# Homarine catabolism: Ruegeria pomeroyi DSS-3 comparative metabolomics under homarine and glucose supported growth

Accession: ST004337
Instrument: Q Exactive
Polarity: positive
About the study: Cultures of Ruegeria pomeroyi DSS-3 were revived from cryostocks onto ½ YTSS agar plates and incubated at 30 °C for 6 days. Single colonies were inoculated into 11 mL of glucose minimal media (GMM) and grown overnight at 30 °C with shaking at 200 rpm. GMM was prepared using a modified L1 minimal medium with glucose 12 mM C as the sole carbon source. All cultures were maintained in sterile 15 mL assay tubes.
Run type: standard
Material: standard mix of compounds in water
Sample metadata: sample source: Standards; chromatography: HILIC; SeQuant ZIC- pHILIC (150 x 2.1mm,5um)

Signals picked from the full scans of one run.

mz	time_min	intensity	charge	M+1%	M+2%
156.0768	11.36	3.5e5	1	9	-
227.1137	11.37	1.5e7	1	10	1
144.0655	11.37	1.6e6	-	-	-
116.0709	11.37	2.6e5	1	8	-
162.0761	11.39	5.2e6	1	7	1
110.0716	11.39	5.9e5	1	7	-
98.0605	11.39	3.1e5	-	-	-
249.0958	11.40	6.3e5	1	12	-
228.1108	11.40	1.9e5	-	-	-
158.0448	11.42	4.1e5	1	9	-
198.0373	11.46	1.5e6	-	-	-
114.0916	11.56	2.7e5	-	-	-
118.0654	11.69	4.3e5	-	-	-
162.0196	11.69	3.3e5	1	4	-
184.0581	11.69	1.8e5	-	-	-
90.0555	11.73	9.8e6	1	3	1
140.0376	11.76	1.8e6	-	-	-
176.0554	11.78	1.1e6	-	-	-
80.0501	11.84	2.3e5	1	9	-
104.0710	11.86	2.5e7	1	4	-
86.0606	11.86	4.3e6	1	5	-
87.0446	11.86	3.9e6	1	4	1
69.0342	11.86	6.0e5	1	5	-
128.0708	11.86	2.2e5	-	-	-
124.0065	11.89	1.8e5	-	-	-
560.0791	11.91	2.1e5	1	19	7
173.0210	12.00	3.3e5	-	-	-
98.9846	12.01	3.3e5	-	-	-
118.0654	12.09	3.9e5	-	-	-
87.0922	12.09	1.9e5	-	-	-
190.0111	12.11	4.2e5	-	-	-
608.0889	12.14	6.2e5	1	20	6
168.0292	12.16	2.4e6	1	7	1
625.1154	12.16	3.1e5	1	23	6
170.0118	12.19	6.3e5	-	-	-
239.0696	12.24	4.8e5	1	9	5
118.0654	12.28	4.2e5	-	-	-
97.0765	12.34	3.4e5	-	-	-
87.0923	12.34	2.7e5	-	-	-
111.0920	12.34	2.4e5	-	-	-
